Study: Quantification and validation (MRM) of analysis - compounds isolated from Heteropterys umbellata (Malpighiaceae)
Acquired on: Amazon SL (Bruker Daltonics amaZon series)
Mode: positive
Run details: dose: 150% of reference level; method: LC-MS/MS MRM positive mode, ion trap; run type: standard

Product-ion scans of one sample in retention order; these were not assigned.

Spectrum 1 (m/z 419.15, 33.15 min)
(123.19,56)
(137.04,26)
(197.03,35)
(211.04,30)
(212.95,57)
(219.05,20)
(227.04,35)
(253.07,30)
(255.02,28)
(269.01,25)
(271.01,100)
(299.87,21)
(309.20,21)
(345.16,92)
(361.03,27)
(372.05,23)
(400.30,40)
(401.19,28)

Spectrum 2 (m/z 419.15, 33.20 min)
(123.30,16)
(137.07,34)
(177.16,13)
(178.97,18)
(193.07,16)
(195.00,16)
(197.04,34)
(210.93,39)
(237.00,16)
(270.98,65)
(285.03,13)
(301.26,16)
(327.16,15)
(341.11,14)
(345.12,100)
(387.12,15)
(401.06,16)
(419.23,19)

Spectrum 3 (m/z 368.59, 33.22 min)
(137.14,2)
(161.07,1)
(178.95,1)
(180.01,1)
(180.92,1)
(182.95,1)
(191.07,1)
(192.93,1)
(209.04,5)
(251.18,1)
(271.07,1)
(283.20,1)
(307.17,2)
(334.20,1)
(337.12,1)
(349.26,4)
(368.43,100)
(368.85,20)

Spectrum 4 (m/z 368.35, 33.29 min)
(141.07,1)
(165.24,1)
(175.00,1)
(177.07,1)
(191.10,2)
(208.99,3)
(223.11,1)
(228.99,1)
(265.11,1)
(297.20,1)
(321.16,1)
(332.26,1)
(333.14,1)
(347.82,1)
(349.19,5)
(351.29,2)
(365.08,1)
(368.40,100)

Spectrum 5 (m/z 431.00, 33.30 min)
(183.02,15)
(197.02,23)
(209.03,100)
(223.01,47)
(224.90,21)
(226.94,28)
(266.98,13)
(271.01,37)
(283.07,48)
(299.08,20)
(311.36,34)
(327.07,16)
(343.05,16)
(345.04,18)
(357.07,58)
(395.18,25)
(403.70,13)
(413.21,35)

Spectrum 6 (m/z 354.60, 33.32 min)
(123.24,3)
(181.04,3)
(295.17,11)
(313.24,13)
(331.25,100)
(331.65,12)
(332.24,5)
(335.20,4)
(336.13,4)
(353.09,32)
(354.26,40)

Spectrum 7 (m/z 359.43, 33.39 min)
(123.08,1)
(196.99,1)
(210.06,1)
(239.11,1)
(271.04,3)
(271.95,1)
(285.07,1)
(311.18,3)
(313.18,1)
(323.15,2)
(331.28,10)
(331.71,1)
(340.09,1)
(341.19,4)
(348.27,1)
(348.81,1)
(359.31,100)
(359.70,14)

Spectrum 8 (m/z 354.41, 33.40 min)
(111.26,6)
(129.22,4)
(208.98,4)
(221.15,4)
(224.88,5)
(265.13,3)
(266.94,6)
(278.98,4)
(295.24,7)
(309.07,4)
(313.04,4)
(331.27,100)
(331.69,11)
(332.19,4)
(333.30,3)
(335.19,9)
(354.32,17)

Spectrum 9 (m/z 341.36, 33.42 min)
(123.07,11)
(182.87,22)
(193.08,10)
(196.94,15)
(203.11,9)
(208.99,71)
(209.97,9)
(224.92,10)
(254.96,8)
(267.02,9)
(304.98,21)
(305.34,9)
(322.11,20)
(323.17,49)
(324.19,43)
(331.20,8)
(341.19,100)
(341.52,20)

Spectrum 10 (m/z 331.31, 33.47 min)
(266.05,2)
(313.20,8)
(331.22,100)
(331.60,12)
